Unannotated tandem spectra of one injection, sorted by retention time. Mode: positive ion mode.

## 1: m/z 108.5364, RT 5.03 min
86.0415 / 12; 90.9602 / 79; 96.0097 / 67; 97.0294 / 71; 98.0130 / 86; 107.0193 / 100

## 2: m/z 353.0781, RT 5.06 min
95.0168 / 70; 101.0418 / 69; 113.9929 / 69; 176.1418 / 71; 179.0004 / 73; 211.0766 / 66
218.0836 / 56; 233.0840 / 97; 235.0337 / 44; 241.1014 / 75; 244.0525 / 74; 249.0348 / 51
254.0928 / 62; 266.0904 / 79; 268.0659 / 88; 268.9847 / 71; 285.9860 / 58; 293.1447 / 48
295.0395 / 73; 296.1000 / 53; 300.9746 / 51; 303.1723 / 62; 308.0522 / 52; 313.2022 / 51
320.2585 / 59; 321.2056 / 62; 321.8901 / 47; 325.0870 / 84; 331.0938 / 64; 331.2132 / 75
331.2947 / 74; 333.0612 / 86; 333.1983 / 84; 337.1958 / 77; 351.1187 / 52; 351.2206 / 100

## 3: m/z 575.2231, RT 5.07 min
136.0856 / 18; 163.0809 / 12; 184.0361 / 14; 213.1178 / 15; 232.1105 / 15; 233.0749 / 23
254.9617 / 13; 261.1102 / 54; 263.0955 / 14; 265.1370 / 16; 300.9813 / 14; 301.1227 / 14
311.8813 / 15; 318.7976 / 15; 323.0673 / 13; 337.1054 / 100; 338.1054 / 28; 339.1077 / 24
361.1208 / 16; 365.1368 / 96; 368.8694 / 13; 391.0621 / 12; 398.1950 / 15; 400.0658 / 15
416.2483 / 15; 429.2803 / 14; 450.7739 / 14; 475.4418 / 16; 492.0273 / 16; 497.0854 / 14
499.1043 / 15; 499.8197 / 16; 527.1416 / 17; 538.9568 / 15; 557.3007 / 15; 560.1674 / 13

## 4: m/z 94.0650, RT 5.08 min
80.0332 / 68; 83.0416 / 52; 94.0625 / 100

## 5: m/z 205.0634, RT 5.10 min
80.9479 / 15; 105.0305 / 48; 130.0791 / 50; 131.0810 / 60; 135.0047 / 63; 144.0689 / 95
154.9411 / 50; 158.1150 / 61; 160.0786 / 37; 160.9870 / 75; 162.0847 / 67; 162.1100 / 68
174.2102 / 42; 179.0003 / 100; 181.0036 / 56; 182.1073 / 75; 183.0637 / 86; 185.1030 / 83
186.9986 / 60; 191.1815 / 40; 195.0480 / 77; 197.0181 / 60; 200.0431 / 61; 205.0602 / 65

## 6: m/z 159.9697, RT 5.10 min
97.9874 / 39; 115.9790 / 41; 118.0272 / 26; 120.0206 / 45; 124.0065 / 36; 127.0537 / 48
129.0266 / 49; 131.0514 / 50; 135.0208 / 58; 135.0416 / 47; 138.0362 / 100; 141.0919 / 37
141.9576 / 28; 143.9950 / 52; 147.0415 / 53

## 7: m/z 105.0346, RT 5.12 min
90.0202 / 32; 95.0479 / 27; 103.5230 / 32; 105.0357 / 100

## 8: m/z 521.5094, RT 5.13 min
105.0315 / 62; 144.0595 / 43; 177.9911 / 53; 247.0871 / 65; 247.9379 / 46; 257.9005 / 49
261.9167 / 58; 279.9493 / 57; 304.1909 / 39; 309.2083 / 61; 337.0983 / 100; 338.1111 / 42
350.9288 / 56; 354.8728 / 57; 357.0109 / 64; 361.0720 / 41; 365.1409 / 42; 366.0457 / 65
369.1982 / 38; 377.9906 / 54; 389.0834 / 53; 423.2507 / 71; 425.4295 / 52; 427.9388 / 54
428.9553 / 42; 433.9357 / 48; 435.1003 / 60; 435.1418 / 47; 436.0588 / 70; 451.1500 / 44
455.9303 / 41; 476.5136 / 43; 482.9629 / 40; 490.4678 / 40; 498.5719 / 66; 507.5036 / 47

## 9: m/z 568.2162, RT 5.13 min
132.9910 / 24; 173.0942 / 21; 227.1157 / 41; 228.9772 / 25; 238.0917 / 23; 253.1429 / 34
260.9459 / 25; 262.1131 / 28; 280.1290 / 23; 284.8910 / 27; 299.1493 / 24; 335.3802 / 26
337.1068 / 100; 337.1812 / 31; 338.1132 / 34; 351.0405 / 38; 357.3002 / 28; 366.1294 / 35
385.1794 / 25; 386.9998 / 27; 407.9828 / 29; 424.8966 / 24; 424.9786 / 30; 425.1589 / 22
439.1657 / 27; 442.9193 / 29; 459.1710 / 27; 469.0608 / 24; 469.2416 / 48; 486.9560 / 21
524.1791 / 30; 525.5000 / 43; 525.9559 / 23; 531.7993 / 38; 549.2761 / 22; 564.3117 / 24

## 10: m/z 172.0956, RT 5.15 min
86.9531 / 20; 88.9557 / 36; 97.0686 / 32; 101.0238 / 24; 109.0996 / 36; 114.0919 / 100
119.0664 / 10; 119.0837 / 25; 123.1137 / 29; 125.9871 / 23; 127.0404 / 27; 127.1099 / 23
128.0216 / 39; 129.9771 / 40; 130.0157 / 23; 131.9307 / 37; 132.0046 / 32; 138.0293 / 28
140.9528 / 19; 143.9999 / 27; 147.0338 / 8; 149.9361 / 33; 150.0140 / 22; 153.0906 / 12
155.0994 / 26; 155.9749 / 29; 156.0444 / 36; 157.0370 / 18; 163.0633 / 8; 169.0739 / 36
170.0555 / 37; 170.0758 / 38; 172.0984 / 35

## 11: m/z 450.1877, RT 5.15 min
111.0949 / 16; 152.1499 / 24; 154.9981 / 23; 185.0491 / 24; 188.1615 / 17; 189.0516 / 19
213.0425 / 22; 233.0810 / 20; 237.1110 / 17; 261.1162 / 33; 277.9338 / 20; 283.1921 / 18
284.9950 / 16; 298.2182 / 20; 304.8398 / 18; 321.1665 / 19; 323.2257 / 16; 337.1065 / 100
338.1025 / 33; 339.1066 / 20; 343.0920 / 20; 354.0868 / 20; 355.0789 / 22; 359.2421 / 18
368.0569 / 33; 378.1375 / 26; 381.1514 / 19; 390.0213 / 20; 393.3067 / 17; 407.0560 / 52
409.0463 / 22; 409.0691 / 22; 414.4011 / 25; 420.1926 / 24; 433.0582 / 17; 447.2817 / 16

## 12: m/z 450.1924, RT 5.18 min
116.0677 / 16; 149.0561 / 16; 160.9906 / 14; 164.0829 / 12; 229.0644 / 12; 229.8414 / 17
233.0773 / 17; 238.1284 / 13; 254.0959 / 16; 266.8855 / 15; 268.0366 / 14; 272.1273 / 18
275.9221 / 16; 286.0431 / 18; 289.1721 / 17; 316.1006 / 21; 318.9327 / 17; 337.1066 / 100
338.1118 / 37; 341.2347 / 13; 362.1267 / 13; 363.1414 / 15; 365.1265 / 16; 383.0400 / 19
383.1918 / 17; 388.1700 / 13; 389.9034 / 15; 402.0130 / 13; 407.0513 / 19; 407.1237 / 14
408.0670 / 17; 410.0521 / 15; 410.9880 / 14; 412.1174 / 19; 433.2070 / 14; 441.0759 / 19

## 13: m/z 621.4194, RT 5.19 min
119.0945 / 7; 120.0795 / 8; 185.0788 / 6; 192.8788 / 6; 195.0941 / 6; 226.9479 / 6
227.9254 / 8; 232.9565 / 8; 245.0941 / 6; 247.0464 / 8; 280.9248 / 6; 281.9388 / 6
285.8683 / 6; 304.8119 / 7; 309.9499 / 7; 340.9593 / 7; 350.1135 / 7; 355.0563 / 8
366.0342 / 7; 366.1293 / 7; 374.9160 / 7; 374.9468 / 8; 409.0637 / 6; 411.9883 / 6
418.0638 / 6; 431.0125 / 6; 461.9699 / 6; 505.5526 / 6; 507.9694 / 6; 517.0478 / 8
545.5360 / 6; 560.3795 / 10; 563.1833 / 6; 580.9775 / 7; 588.7620 / 7; 621.4198 / 100

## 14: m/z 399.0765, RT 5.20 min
149.0537 / 79; 151.0752 / 79; 160.9892 / 95; 178.9951 / 87; 188.0742 / 78; 199.0826 / 75
215.0904 / 65; 247.0120 / 71; 254.1118 / 84; 261.1257 / 73; 269.0336 / 79; 279.0419 / 79
279.2212 / 100; 283.1486 / 86; 295.1838 / 70; 296.0932 / 83; 309.1104 / 83; 312.0606 / 67
314.2173 / 84; 316.1798 / 67; 320.1980 / 62; 337.0995 / 71; 339.1006 / 76; 342.0468 / 71
345.0798 / 75; 346.1886 / 60; 354.2326 / 65; 361.1060 / 60; 361.2307 / 70; 363.1755 / 71
368.1445 / 90; 373.1819 / 68; 375.2241 / 95; 389.0951 / 64; 397.2951 / 81; 397.3229 / 64

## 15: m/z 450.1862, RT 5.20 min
160.9883 / 22; 161.9987 / 25; 179.0004 / 24; 249.1087 / 41; 250.1089 / 22; 251.1256 / 27
253.0923 / 27; 257.9739 / 26; 262.0358 / 23; 263.0892 / 24; 269.1183 / 20; 274.9322 / 25
292.1991 / 26; 295.1599 / 25; 295.1972 / 32; 301.1678 / 20; 321.2056 / 25; 324.9615 / 25
337.1026 / 100; 337.1447 / 24; 338.1013 / 50; 341.2274 / 22; 349.1024 / 22; 351.9350 / 34
352.2260 / 34; 353.0063 / 32; 354.7043 / 22; 362.9975 / 33; 365.1295 / 25; 373.2356 / 28
400.1178 / 28; 401.1046 / 26; 407.0515 / 35; 409.0486 / 31; 433.0787 / 23; 448.2661 / 27

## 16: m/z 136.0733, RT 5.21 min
80.5156 / 27; 94.0638 / 13; 112.8115 / 3; 114.5328 / 20; 123.6150 / 6; 126.0407 / 26
132.5455 / 32; 136.0726 / 100

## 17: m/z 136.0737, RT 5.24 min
97.0294 / 27; 113.0207 / 38; 115.9372 / 26; 115.9993 / 14; 116.1149 / 45; 116.1321 / 13
117.9539 / 24; 122.0769 / 35; 133.0598 / 26; 136.0759 / 100

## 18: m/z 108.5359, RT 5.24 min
81.0339 / 100; 87.0023 / 64; 88.0243 / 61; 106.0344 / 75

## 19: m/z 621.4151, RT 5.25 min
133.0644 / 13; 196.1843 / 14; 243.1341 / 13; 261.1099 / 12; 277.0695 / 13; 295.2023 / 11
309.1001 / 13; 334.0163 / 11; 337.1075 / 33; 339.0569 / 14; 342.0802 / 14; 354.2329 / 12
374.1545 / 11; 381.1205 / 17; 383.9008 / 12; 395.1465 / 13; 395.1742 / 12; 397.6601 / 11
404.4847 / 16; 407.0599 / 17; 410.1786 / 11; 469.2462 / 11; 471.4021 / 13; 472.1449 / 11
483.0795 / 11; 502.6068 / 15; 510.6575 / 14; 513.1810 / 11; 525.7054 / 16; 532.8546 / 13
533.1667 / 11; 575.1172 / 12; 576.9833 / 15; 579.0817 / 16; 617.8806 / 13; 621.4170 / 100

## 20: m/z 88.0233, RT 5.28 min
79.0170 / 100

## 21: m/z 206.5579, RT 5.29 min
105.0315 / 51; 106.0385 / 100; 115.0419 / 58; 125.9871 / 61; 133.0346 / 74; 149.0270 / 56
162.0064 / 57; 164.0372 / 88; 165.0905 / 35; 166.0012 / 51; 171.0599 / 79; 178.9952 / 45
185.0572 / 85; 190.0974 / 55; 190.9069 / 27; 197.0178 / 25

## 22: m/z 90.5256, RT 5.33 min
79.0181 / 100; 88.0254 / 72

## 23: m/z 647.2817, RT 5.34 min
231.0427 / 12; 231.0880 / 10; 231.1364 / 9; 261.0359 / 10; 268.1864 / 9; 273.9771 / 10
305.1337 / 13; 337.1023 / 66; 337.3529 / 10; 365.1486 / 22; 373.8544 / 9; 377.9326 / 16
383.2425 / 12; 384.0214 / 11; 416.2244 / 10; 424.1020 / 15; 437.1949 / 100; 438.1936 / 24
443.3756 / 13; 446.5168 / 9; 454.1661 / 11; 455.2132 / 9; 483.6711 / 11; 497.1923 / 11
524.1564 / 9; 532.0745 / 11; 536.8639 / 12; 542.5775 / 14; 545.0394 / 12; 551.0529 / 13
567.2012 / 11; 577.4750 / 10; 585.2794 / 11; 588.0436 / 10; 609.3062 / 9; 637.3348 / 14

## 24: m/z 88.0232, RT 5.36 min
88.0205 / 100; 88.0336 / 55; 88.5118 / 59

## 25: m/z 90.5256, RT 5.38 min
79.0170 / 100; 88.0229 / 93; 88.8262 / 15; 90.5237 / 94

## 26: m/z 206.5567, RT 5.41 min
84.9622 / 26; 105.0326 / 100; 106.0404 / 24; 107.0871 / 18; 125.9859 / 19; 126.0874 / 8
126.1499 / 2; 144.0008 / 22; 147.1204 / 24; 148.0672 / 15; 149.0681 / 21; 162.0087 / 11
162.9895 / 21; 165.9728 / 9; 166.0906 / 14; 167.0143 / 40; 188.9748 / 20; 195.0498 / 24
197.0203 / 23

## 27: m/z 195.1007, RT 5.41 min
97.0606 / 21; 107.0480 / 41; 109.0900 / 49; 110.9712 / 35; 119.0033 / 54; 135.9650 / 27
136.0760 / 100; 142.9827 / 23; 149.0608 / 35; 150.0577 / 29; 165.0494 / 28; 166.1009 / 37
167.0721 / 76; 183.0824 / 41; 195.0984 / 73

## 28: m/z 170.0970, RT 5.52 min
93.0569 / 16; 102.0876 / 9; 105.0294 / 21; 113.0924 / 13; 115.0076 / 14; 124.1194 / 11
128.0619 / 16; 129.9362 / 14; 146.0036 / 8; 146.0324 / 16; 148.0309 / 16; 149.1579 / 6
158.0224 / 14; 170.0952 / 100

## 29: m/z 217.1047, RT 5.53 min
97.0998 / 21; 105.0342 / 42; 126.9708 / 14; 133.9233 / 12; 135.9696 / 21; 139.1151 / 10
146.9902 / 20; 158.0789 / 26; 160.9918 / 15; 164.9319 / 7; 177.0081 / 14; 177.1087 / 23
178.9989 / 12; 189.1361 / 14; 191.0165 / 16; 195.0480 / 23; 197.0008 / 18; 199.0824 / 20
205.0455 / 16; 206.9174 / 5; 211.0446 / 26; 215.0143 / 10; 217.1028 / 100

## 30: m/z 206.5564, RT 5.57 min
77.0375 / 33; 83.0814 / 44; 84.0556 / 18; 84.9640 / 27; 105.0344 / 25; 105.1312 / 18
109.0734 / 27; 109.1004 / 33; 113.1135 / 8; 121.0026 / 26; 121.1120 / 8; 124.1127 / 28
125.9855 / 58; 126.0048 / 39; 135.0970 / 11; 143.1824 / 3; 149.0437 / 35; 149.0680 / 39
162.0086 / 35; 166.1008 / 36; 169.0529 / 25; 170.0600 / 42; 178.9996 / 58; 180.0497 / 39
195.0464 / 100; 197.0125 / 38; 198.0177 / 25; 204.0502 / 29

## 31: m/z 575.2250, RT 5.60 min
160.9905 / 16; 193.1466 / 15; 198.9395 / 17; 199.0152 / 17; 233.0902 / 23; 244.9072 / 19
251.0719 / 16; 261.1083 / 44; 261.1738 / 19; 263.1247 / 19; 287.0694 / 18; 293.1820 / 23
306.7761 / 15; 319.1918 / 16; 337.1044 / 100; 337.1554 / 19; 338.1020 / 34; 365.1350 / 88
366.1382 / 18; 404.0764 / 23; 416.0212 / 17; 417.1696 / 23; 419.0682 / 16; 422.1508 / 17
429.9974 / 22; 434.1922 / 17; 449.5127 / 19; 455.0941 / 16; 461.9526 / 19; 466.9314 / 16
473.0432 / 17; 492.9495 / 20; 496.8771 / 16; 504.0781 / 16; 520.0582 / 17; 529.2893 / 21

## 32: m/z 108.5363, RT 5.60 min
93.0541 / 72; 98.5077 / 15; 106.5344 / 100

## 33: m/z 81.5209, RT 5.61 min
79.0176 / 100; 79.5214 / 28

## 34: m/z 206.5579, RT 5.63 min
105.0341 / 100; 105.1170 / 13; 106.0363 / 40; 125.9825 / 47; 139.0518 / 39; 143.9960 / 41
146.0300 / 40; 150.0918 / 33; 150.9870 / 34; 166.0112 / 45; 166.0958 / 35; 179.0055 / 41
184.1871 / 48; 184.8271 / 21; 191.0797 / 7; 194.1702 / 4; 195.0411 / 10; 197.0119 / 46
204.0531 / 50; 204.9146 / 24

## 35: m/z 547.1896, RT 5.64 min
207.1005 / 15; 226.9207 / 24; 253.0130 / 17; 261.1062 / 15; 263.9894 / 17; 269.2779 / 17
290.8885 / 16; 294.0301 / 16; 305.2283 / 14; 314.9187 / 19; 332.9556 / 15; 336.1630 / 18
337.1049 / 100; 337.1443 / 14; 338.1111 / 32; 339.1166 / 20; 359.0283 / 16; 362.3723 / 17
389.0398 / 20; 417.1370 / 14; 426.1798 / 18; 427.9877 / 15; 428.0411 / 15; 441.5098 / 19
447.2180 / 20; 451.7704 / 18; 457.3148 / 19; 477.9333 / 14; 483.9897 / 15; 488.0836 / 15
496.4914 / 17; 502.2628 / 17; 507.5657 / 21; 517.9971 / 20; 526.3018 / 20; 526.9862 / 34

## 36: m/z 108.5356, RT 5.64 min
97.0323 / 24; 97.8339 / 10; 98.0129 / 23; 98.5100 / 100; 100.5227 / 26

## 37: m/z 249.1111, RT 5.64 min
97.0626 / 82; 119.0836 / 60; 129.9566 / 16; 133.0639 / 65; 136.0786 / 13; 156.8873 / 53
164.1490 / 7; 173.0077 / 60; 190.0834 / 69; 191.1787 / 75; 192.0759 / 56; 197.0091 / 62
209.0363 / 75; 211.0100 / 47; 215.1922 / 13; 221.0412 / 100; 226.9447 / 87; 232.1770 / 49
241.8334 / 19; 245.1031 / 68

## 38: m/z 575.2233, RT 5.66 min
214.9181 / 19; 230.9517 / 15; 233.0776 / 30; 240.9036 / 14; 261.1104 / 42; 262.1147 / 20
265.1180 / 14; 295.0811 / 17; 295.1835 / 15; 321.9576 / 18; 334.0920 / 14; 335.1504 / 16
337.1060 / 100; 337.1873 / 22; 338.1078 / 49; 360.9884 / 20; 364.2027 / 18; 365.1361 / 82
365.2050 / 17; 366.1385 / 36; 367.1415 / 15; 370.1955 / 17; 373.0662 / 16; 380.1423 / 16
383.6664 / 18; 399.0959 / 17; 417.0720 / 14; 428.9218 / 14; 435.0923 / 15; 474.7006 / 14
475.9056 / 16; 511.0565 / 20; 526.8311 / 19; 538.1584 / 23; 545.2522 / 22; 554.2444 / 18

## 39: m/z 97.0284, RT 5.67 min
97.0444 / 100; 97.0700 / 97

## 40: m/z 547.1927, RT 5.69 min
158.0650 / 12; 160.9855 / 10; 229.9257 / 12; 240.7865 / 10; 261.1353 / 15; 265.8828 / 10
295.1938 / 9; 311.0568 / 14; 312.0429 / 10; 319.1208 / 10; 337.1054 / 100; 337.2029 / 10
338.1094 / 15; 347.0398 / 12; 350.8727 / 11; 367.1684 / 10; 385.0269 / 9; 402.0884 / 10
432.4664 / 15; 445.1353 / 10; 472.2134 / 10; 477.9249 / 9; 483.2248 / 10; 485.2110 / 9
486.8591 / 10; 490.6744 / 9; 491.6746 / 11; 503.0565 / 11; 507.1719 / 12; 509.0990 / 11
513.3246 / 14; 515.4575 / 9; 526.9865 / 11; 527.0322 / 17; 533.1707 / 9; 539.0078 / 9

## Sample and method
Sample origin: Homo sapiens
Instrument: maXis (Bruker Daltonics maXis series)
Preparation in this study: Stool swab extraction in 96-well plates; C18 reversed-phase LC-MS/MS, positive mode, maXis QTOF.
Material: human stool
Title: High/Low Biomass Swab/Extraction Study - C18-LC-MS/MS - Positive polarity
